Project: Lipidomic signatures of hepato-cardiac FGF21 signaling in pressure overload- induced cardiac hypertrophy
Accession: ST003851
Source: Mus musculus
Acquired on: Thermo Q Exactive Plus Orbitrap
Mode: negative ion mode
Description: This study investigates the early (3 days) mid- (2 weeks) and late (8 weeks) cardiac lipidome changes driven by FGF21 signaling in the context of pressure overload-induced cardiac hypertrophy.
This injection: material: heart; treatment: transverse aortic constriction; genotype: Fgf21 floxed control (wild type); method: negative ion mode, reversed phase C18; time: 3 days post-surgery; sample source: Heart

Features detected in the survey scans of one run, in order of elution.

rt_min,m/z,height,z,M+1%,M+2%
1.22,368.9997,1.0e5,-,-,-
1.22,343.8533,1.0e5,-,-,-
1.22,450.3595,1.0e5,-,-,-
1.22,379.0045,9.4e4,-,-,-
1.22,319.0026,9.3e4,-,-,-
1.22,192.9885,8.4e4,-,-,-
1.22,616.3625,7.7e4,-,-,-
1.22,375.0091,7.6e4,-,-,-
1.22,365.0246,7.3e4,-,-,-
1.22,335.0143,7.1e4,-,-,-
1.23,791.1860,1.3e5,-,-,-
1.23,323.0138,1.2e5,-,-,-
1.23,792.1839,1.2e5,-,-,-
1.23,557.3213,1.1e5,-,-,-
1.23,340.8600,1.1e5,-,-,-
1.23,487.0210,1.0e5,-,-,-
1.23,337.0299,9.4e4,-,-,-
1.23,171.0064,8.6e4,-,-,-
1.23,413.0061,8.3e4,-,-,-
1.23,387.0271,8.3e4,-,-,-
1.23,349.0135,8.0e4,-,-,-
1.23,495.0289,7.8e4,-,-,-
1.23,287.0126,7.6e4,-,-,-
1.23,959.6109,7.3e4,-,-,-
1.23,336.9934,7.3e4,-,-,-
1.23,281.0057,7.0e4,-,-,-
1.23,419.0331,6.9e4,-,-,-
1.23,397.0116,6.9e4,-,-,-
1.23,463.0229,6.9e4,-,-,-
1.23,509.0245,6.7e4,-,-,-
1.23,210.9998,6.5e4,-,-,-
1.24,321.2205,2.1e5,-,-,-
1.24,469.0295,1.1e5,-,-,-
1.24,269.2125,9.0e4,-,-,-
1.24,164.9956,8.2e4,-,-,-
1.24,369.0365,7.6e4,-,-,-
1.24,533.0429,7.5e4,-,-,-
1.24,445.0120,7.0e4,-,-,-
1.24,665.0435,7.0e4,-,-,-
1.24,239.0143,6.7e4,-,-,-
1.24,182.9863,6.6e4,-,-,-
1.24,587.0355,6.6e4,-,-,-
1.26,530.3026,1.7e5,-,-,-
1.26,670.2894,1.3e5,-,-,-
1.26,315.0078,8.8e4,-,-,-
1.26,543.0461,8.7e4,-,-,-
1.26,528.3103,8.3e4,-,-,-
1.26,460.2840,7.2e4,-,-,-
1.26,593.0440,7.0e4,-,-,-
1.26,513.0191,6.7e4,-,-,-
1.26,313.8630,6.6e4,-,-,-
1.26,540.7418,6.4e4,-,-,-
1.27,341.8579,2.8e5,-,-,-
1.27,480.3002,2.5e5,1,34,-
1.27,608.3188,1.7e5,1,37,-
1.27,643.2545,1.0e5,-,-,-
1.27,401.0060,8.3e4,-,-,-
1.27,575.0530,7.4e4,-,-,-
1.27,353.0049,7.3e4,-,-,-
1.27,245.0041,7.3e4,-,-,-
1.27,537.0182,6.7e4,-,-,-
1.27,255.0261,6.4e4,-,-,-
1.28,939.6672,9.6e4,-,-,-
1.28,305.0232,9.5e4,-,-,-
1.28,612.2614,9.3e4,-,-,-
1.28,229.0089,8.7e4,-,-,-
1.28,624.3525,8.3e4,-,-,-
1.28,561.0372,7.7e4,-,-,-
1.28,377.0049,7.7e4,-,-,-
1.28,321.0182,7.7e4,-,-,-
1.28,392.8387,7.3e4,-,-,-
1.28,264.1607,7.2e4,-,-,-
1.28,483.0090,7.0e4,-,-,-
1.28,599.0348,6.9e4,-,-,-
1.28,609.0385,6.6e4,-,-,-
1.29,1061.6803,2.4e5,1,46,-
1.29,241.0103,1.7e5,-,-,-
1.29,273.0169,1.2e5,-,-,-
1.29,445.3369,1.1e5,-,-,-
1.29,288.1609,9.5e4,-,-,-
1.29,947.6116,8.8e4,-,-,-
1.29,397.0310,8.0e4,-,-,-
1.29,385.0312,7.4e4,-,-,-
1.29,411.0100,6.7e4,-,-,-
1.29,391.0025,6.7e4,-,-,-
1.29,215.0131,6.6e4,-,-,-
1.29,611.0340,6.5e4,-,-,-
1.30,188.0918,1.2e5,-,-,-
1.30,383.0156,1.1e5,-,-,-
1.30,405.0172,9.6e4,-,-,-
1.30,230.9880,8.8e4,-,-,-
1.30,583.0400,7.7e4,-,-,-
1.30,435.0278,7.3e4,-,-,-
1.30,199.0015,7.0e4,-,-,-
1.30,501.0367,6.8e4,-,-,-
1.30,321.2159,6.5e4,-,-,-
1.30,277.0107,6.5e4,-,-,-
1.31,506.3254,1.9e5,-,-,-
1.31,433.0118,1.0e5,-,-,-
1.31,298.9963,1.0e5,-,-,-
